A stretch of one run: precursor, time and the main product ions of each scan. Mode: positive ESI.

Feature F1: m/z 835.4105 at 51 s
835.412 / 7168
437.192 / 5811
421.217 / 10000
420.196 / 434
419.184 / 262
287.147 / 216

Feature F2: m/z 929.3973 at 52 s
929.397 / 4578
869.372 / 379
867.364 / 314
515.192 / 10000
514.172 / 213
473.151 / 467
437.194 / 1123

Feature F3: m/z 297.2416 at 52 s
297.243 / 5654
280.162 / 2788
279.233 / 5493
265.018 / 461
261.218 / 703
243.208 / 884
206.089 / 2286
205.083 / 1442
191.171 / 209
187.149 / 465
173.131 / 249
150.025 / 10000
149.134 / 508
149.023 / 9165
147.116 / 275
145.103 / 273
135.116 / 477
123.117 / 377
121.101 / 208
121.031 / 312
109.101 / 493
107.084 / 352
95.088 / 332
81.071 / 238
79.051 / 202
71.090 / 239
69.068 / 283
65.041 / 229

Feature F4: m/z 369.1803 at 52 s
369.182 / 8438
313.120 / 10000
257.058 / 912
227.052 / 341
219.098 / 484
175.015 / 608
173.094 / 722
133.062 / 660
83.050 / 1143

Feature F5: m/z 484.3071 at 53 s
484.301 / 10000
467.369 / 1423
467.330 / 131
466.390 / 102
449.365 / 1249
449.339 / 266
431.351 / 1420
416.233 / 64
413.342 / 907
412.337 / 64
403.354 / 979
389.338 / 215
333.243 / 129
319.261 / 84
315.274 / 139
307.255 / 124
283.184 / 79
273.254 / 152
261.258 / 95
145.102 / 66
133.073 / 63
121.104 / 69
100.111 / 93
88.113 / 3152
88.076 / 200

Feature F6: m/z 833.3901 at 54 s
833.384 / 3877
773.295 / 219
453.162 / 207
437.196 / 2773
435.155 / 602
419.182 / 10000

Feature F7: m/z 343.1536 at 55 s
308.268 / 250
302.148 / 1204
163.076 / 10000
105.035 / 2458
77.040 / 208

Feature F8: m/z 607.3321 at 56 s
607.341 / 10000
589.422 / 170
589.323 / 57
575.354 / 280
572.462 / 93
572.424 / 56
569.102 / 167
563.122 / 166
551.277 / 494
547.343 / 1102
547.311 / 273
547.153 / 273
547.095 / 656
545.306 / 55
533.303 / 54
529.895 / 108
525.307 / 107
511.120 / 88
511.097 / 440
487.135 / 206
452.191 / 199
452.159 / 472
451.182 / 199
451.170 / 248
451.149 / 149
437.190 / 440
433.243 / 97
407.183 / 550
396.110 / 233
365.137 / 268
151.087 / 86
103.133 / 214
102.125 / 275
101.108 / 705
101.069 / 117
100.108 / 70

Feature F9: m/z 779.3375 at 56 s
779.345 / 4031
719.216 / 289
437.195 / 10000
381.112 / 259
365.136 / 7456

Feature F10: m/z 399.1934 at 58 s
399.194 / 10000
343.133 / 9033
338.978 / 532
338.958 / 498
317.119 / 721
317.096 / 206
299.159 / 208
298.171 / 207
287.069 / 1678
283.114 / 419
256.964 / 477
253.168 / 287
235.149 / 983
227.048 / 623
175.017 / 185
119.085 / 1951
83.050 / 437

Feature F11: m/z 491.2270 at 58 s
473.365 / 7364
456.235 / 1494
447.179 / 1479
435.161 / 1459
432.229 / 2546
432.212 / 3636
431.235 / 5629
431.221 / 3268
409.170 / 5486
285.233 / 1477
283.089 / 2207
211.094 / 762
104.108 / 1071
59.062 / 10000

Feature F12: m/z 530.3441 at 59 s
530.349 / 10000
513.405 / 294
477.391 / 269
477.365 / 138
474.150 / 6455
473.149 / 1608
459.371 / 151
410.174 / 992
230.248 / 154
132.134 / 166
119.086 / 203
88.113 / 897
74.098 / 546

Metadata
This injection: run type: pooled QC; method: positive mode QTOF
Study: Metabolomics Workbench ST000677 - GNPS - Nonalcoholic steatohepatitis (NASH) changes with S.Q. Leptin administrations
